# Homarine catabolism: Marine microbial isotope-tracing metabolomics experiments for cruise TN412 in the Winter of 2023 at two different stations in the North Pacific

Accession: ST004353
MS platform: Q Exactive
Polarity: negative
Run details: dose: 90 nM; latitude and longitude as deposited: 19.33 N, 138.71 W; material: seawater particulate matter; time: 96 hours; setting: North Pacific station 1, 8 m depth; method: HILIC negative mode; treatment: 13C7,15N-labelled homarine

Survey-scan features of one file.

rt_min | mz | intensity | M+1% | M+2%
0.87 | 105.045 | 8.6e5 | - | -
0.87 | 107.043 | 8.1e5 | 7 | -
0.87 | 123.055 | 7.3e5 | 5 | -
0.87 | 82.029 | 6.6e5 | 9 | -
0.87 | 111.055 | 5.3e5 | - | -
0.87 | 65.997 | 4.7e5 | - | -
0.99 | 81.045 | 5.8e5 | - | -
1.04 | 94.979 | 5.6e5 | - | -
1.10 | 105.045 | 8.9e5 | - | -
1.32 | 82.040 | 2.1e6 | - | -
1.32 | 105.045 | 1.1e6 | - | -
1.32 | 121.051 | 1.1e6 | - | -
1.32 | 82.029 | 7.6e5 | - | -
1.49 | 255.233 | 5.2e5 | - | -
1.56 | 223.020 | 5.8e5 | 12 | -
1.61 | 130.040 | 7.9e5 | - | -
1.61 | 159.067 | 6.3e5 | - | -
1.65 | 82.029 | 6.7e5 | - | -
1.68 | 157.123 | 9.3e5 | 11 | -
1.81 | 159.084 | 6.4e5 | 11 | -
1.88 | 123.055 | 6.8e5 | - | -
1.94 | 105.045 | 9.5e5 | - | -
1.94 | 118.040 | 7.2e5 | - | -
2.00 | 207.012 | 5.5e5 | 12 | -
2.11 | 61.987 | 2.9e6 | - | -
2.17 | 120.056 | 1.3e6 | - | -
2.17 | 121.051 | 1.2e6 | - | -
2.17 | 105.045 | 1.2e6 | - | -
2.17 | 81.045 | 9.5e5 | - | -
2.17 | 130.040 | 9.3e5 | - | -
2.17 | 136.051 | 8.8e5 | - | -
2.19 | 149.060 | 5.1e5 | - | -
2.20 | 91.021 | 5.8e6 | - | -
2.20 | 74.990 | 6.5e5 | - | -
2.22 | 237.124 | 5.6e5 | 16 | -
2.57 | 75.008 | 4.8e6 | 3 | 1
2.63 | 118.040 | 7.6e5 | - | -
2.63 | 171.067 | 6.4e5 | - | -
2.68 | 61.987 | 2.9e6 | - | -
2.71 | 106.040 | 2.0e7 | 5 | -
2.71 | 109.040 | 2.9e6 | 6 | -
2.71 | 82.040 | 2.2e6 | 4 | -
2.71 | 65.013 | 2.1e6 | 4 | -
2.71 | 145.051 | 1.4e6 | 8 | -
2.71 | 120.056 | 1.3e6 | - | -
2.71 | 105.045 | 1.2e6 | - | -
2.71 | 81.045 | 1.1e6 | 4 | 7
2.71 | 68.013 | 1.0e6 | - | -
2.71 | 133.051 | 9.9e5 | - | -
2.71 | 82.029 | 9.0e5 | - | -
2.71 | 123.055 | 8.6e5 | 6 | -
2.71 | 136.051 | 8.3e5 | 5 | -
2.71 | 130.040 | 8.0e5 | - | -
2.71 | 150.067 | 7.2e5 | - | -
2.71 | 66.009 | 6.9e5 | - | -
2.71 | 147.067 | 6.6e5 | - | -
2.71 | 157.051 | 5.8e5 | - | -
2.71 | 96.056 | 5.5e5 | - | -
2.71 | 124.051 | 5.4e5 | - | -
2.77 | 124.051 | 5.1e5 | - | -
2.94 | 121.051 | 9.5e5 | 6 | -
3.05 | 82.040 | 1.0e6 | - | -
3.25 | 82.040 | 1.6e6 | 4 | -
3.25 | 136.051 | 6.6e5 | - | -
3.42 | 105.045 | 7.1e5 | - | -
3.44 | 82.040 | 1.2e6 | - | -
3.52 | 105.045 | 7.6e5 | - | -
3.56 | 120.056 | 1.1e6 | - | -
3.56 | 136.051 | 7.2e5 | 10 | -
3.61 | 61.987 | 2.7e6 | - | -
3.63 | 82.040 | 1.4e6 | - | -
3.66 | 248.973 | 1.8e7 | - | -
3.67 | 120.056 | 1.0e6 | - | -
3.67 | 121.051 | 9.5e5 | 7 | -
4.00 | 105.045 | 9.7e5 | - | -
4.01 | 82.029 | 7.1e5 | - | -
4.10 | 106.040 | 1.7e7 | 5 | 1
4.10 | 109.040 | 2.6e6 | - | -
4.10 | 82.040 | 1.6e6 | - | -
4.10 | 145.051 | 1.2e6 | - | -
4.10 | 81.045 | 8.9e5 | 5 | -
4.10 | 68.013 | 8.4e5 | - | -
4.10 | 136.051 | 8.4e5 | 7 | -
4.10 | 82.029 | 6.8e5 | 6 | -
4.10 | 157.051 | 6.6e5 | - | -
4.10 | 150.066 | 6.5e5 | 10 | -
4.10 | 66.009 | 5.7e5 | - | -
4.10 | 124.051 | 4.7e5 | - | -
4.12 | 91.029 | 2.4e6 | 6 | 3
4.12 | 132.056 | 1.8e6 | 9 | 3
4.12 | 120.056 | 1.2e6 | - | -
4.12 | 105.045 | 1.0e6 | - | -
4.12 | 121.051 | 1.0e6 | - | -
4.12 | 130.040 | 8.5e5 | - | -
4.12 | 133.051 | 8.1e5 | 7 | 24
4.12 | 163.062 | 7.4e5 | - | -
4.12 | 118.040 | 7.0e5 | 8 | -
4.12 | 123.055 | 6.7e5 | - | -
4.12 | 159.067 | 5.7e5 | - | -
4.12 | 147.067 | 5.4e5 | 10 | -
4.18 | 105.045 | 9.3e5 | - | -
4.18 | 82.029 | 6.5e5 | - | -
4.27 | 61.987 | 2.8e6 | - | -
4.35 | 82.040 | 8.4e5 | - | -
4.47 | 81.045 | 7.2e5 | - | -
4.49 | 121.051 | 8.8e5 | - | -
4.65 | 118.040 | 5.1e5 | - | -
4.79 | 105.045 | 7.3e5 | - | -
4.93 | 105.045 | 8.1e5 | - | -
4.95 | 82.040 | 1.5e6 | 4 | -
4.96 | 81.045 | 8.2e5 | - | -
4.96 | 123.055 | 6.5e5 | - | -
4.98 | 130.040 | 9.0e5 | - | -
5.00 | 61.987 | 2.7e6 | - | -
5.03 | 82.040 | 1.7e6 | - | -
5.03 | 105.045 | 1.1e6 | - | -
5.03 | 121.051 | 1.0e6 | - | -
5.03 | 81.045 | 8.6e5 | - | -
5.03 | 118.040 | 6.9e5 | - | -
5.24 | 134.046 | 6.1e5 | 12 | 5
5.29 | 105.045 | 8.6e5 | - | -
5.29 | 123.055 | 6.1e5 | - | -
5.32 | 134.046 | 5.5e5 | - | -
5.40 | 61.987 | 2.8e6 | - | -
5.81 | 126.904 | 2.1e6 | - | -
5.86 | 82.040 | 1.3e6 | - | -
5.86 | 81.045 | 7.2e5 | - | -
6.01 | 61.987 | 2.7e7 | - | -
6.02 | 209.949 | 2.2e6 | 12 | 14
6.04 | 61.996 | 5.3e5 | - | -
6.18 | 81.045 | 8.8e5 | - | -
6.27 | 105.045 | 1.1e6 | - | -
6.27 | 136.051 | 8.4e5 | 6 | -
6.27 | 82.029 | 7.9e5 | - | -
6.27 | 118.040 | 7.2e5 | 7 | -
6.28 | 123.055 | 6.8e5 | - | -
6.30 | 65.013 | 1.8e6 | 3 | -
6.30 | 82.040 | 1.8e6 | - | -
6.30 | 68.013 | 8.6e5 | - | -
6.30 | 111.055 | 5.8e5 | 7 | -
6.31 | 81.045 | 8.6e5 | 6 | -
6.31 | 66.009 | 6.1e5 | - | -
6.47 | 61.987 | 3.0e6 | - | -
6.51 | 118.040 | 5.0e5 | - | -
6.56 | 82.040 | 1.4e6 | - | -
6.56 | 81.045 | 6.8e5 | 5 | -
6.57 | 82.029 | 7.4e5 | 5 | -
6.76 | 120.056 | 1.1e6 | - | -
6.76 | 105.045 | 9.1e5 | - | -
6.76 | 118.040 | 5.6e5 | - | -
6.77 | 82.040 | 1.0e6 | - | -
6.87 | 81.045 | 6.5e5 | - | -
6.88 | 82.040 | 1.0e6 | - | -
7.04 | 61.987 | 2.8e6 | - | -
7.07 | 132.056 | 2.0e6 | - | -
7.07 | 82.040 | 1.4e6 | - | -
7.07 | 145.051 | 1.2e6 | 8 | 7
7.07 | 105.045 | 1.0e6 | - | -
7.07 | 121.051 | 9.4e5 | 8 | -
7.07 | 130.040 | 9.0e5 | - | -
7.07 | 82.029 | 8.5e5 | 5 | -
7.07 | 148.051 | 7.5e5 | 8 | -
7.07 | 171.067 | 6.8e5 | 11 | -
7.07 | 124.051 | 5.6e5 | - | -
7.07 | 159.067 | 5.5e5 | 10 | -
7.08 | 123.055 | 7.3e5 | 7 | -
7.08 | 118.040 | 6.3e5 | 8 | -
7.16 | 94.980 | 2.7e6 | - | -
7.30 | 105.045 | 6.4e5 | - | -
7.38 | 82.040 | 1.1e6 | - | -
7.47 | 166.054 | 1.9e6 | - | -
7.56 | 61.987 | 2.6e6 | - | -
7.64 | 61.987 | 2.7e6 | - | -
7.74 | 105.045 | 1.1e6 | - | -
7.77 | 81.045 | 6.2e5 | - | -
7.84 | 105.045 | 8.2e5 | - | -
7.93 | 105.045 | 7.8e5 | - | -
7.94 | 81.045 | 6.4e5 | - | -
8.02 | 105.045 | 6.7e5 | - | -
8.10 | 105.045 | 7.9e5 | - | -
8.25 | 82.029 | 6.8e5 | - | -
8.45 | 120.056 | 1.1e6 | - | -
8.45 | 105.045 | 9.6e5 | - | -
8.45 | 68.013 | 7.9e5 | - | -
8.45 | 130.040 | 7.7e5 | - | -
8.45 | 118.040 | 6.8e5 | 10 | -
8.47 | 124.990 | 1.3e6 | 5 | -
8.62 | 105.045 | 8.2e5 | - | -
8.62 | 82.029 | 7.3e5 | - | -
8.73 | 61.987 | 2.6e6 | - | -
8.74 | 82.040 | 9.1e5 | - | -
8.74 | 105.045 | 8.5e5 | - | -
8.74 | 81.045 | 6.1e5 | 5 | -
8.93 | 105.045 | 7.6e5 | - | -
9.04 | 150.041 | 5.6e5 | 10 | -
9.07 | 68.013 | 7.2e5 | - | -
9.08 | 105.045 | 9.6e5 | - | -
9.08 | 130.040 | 7.4e5 | - | -
9.08 | 118.040 | 7.2e5 | 6 | -
9.08 | 136.051 | 7.0e5 | 7 | -
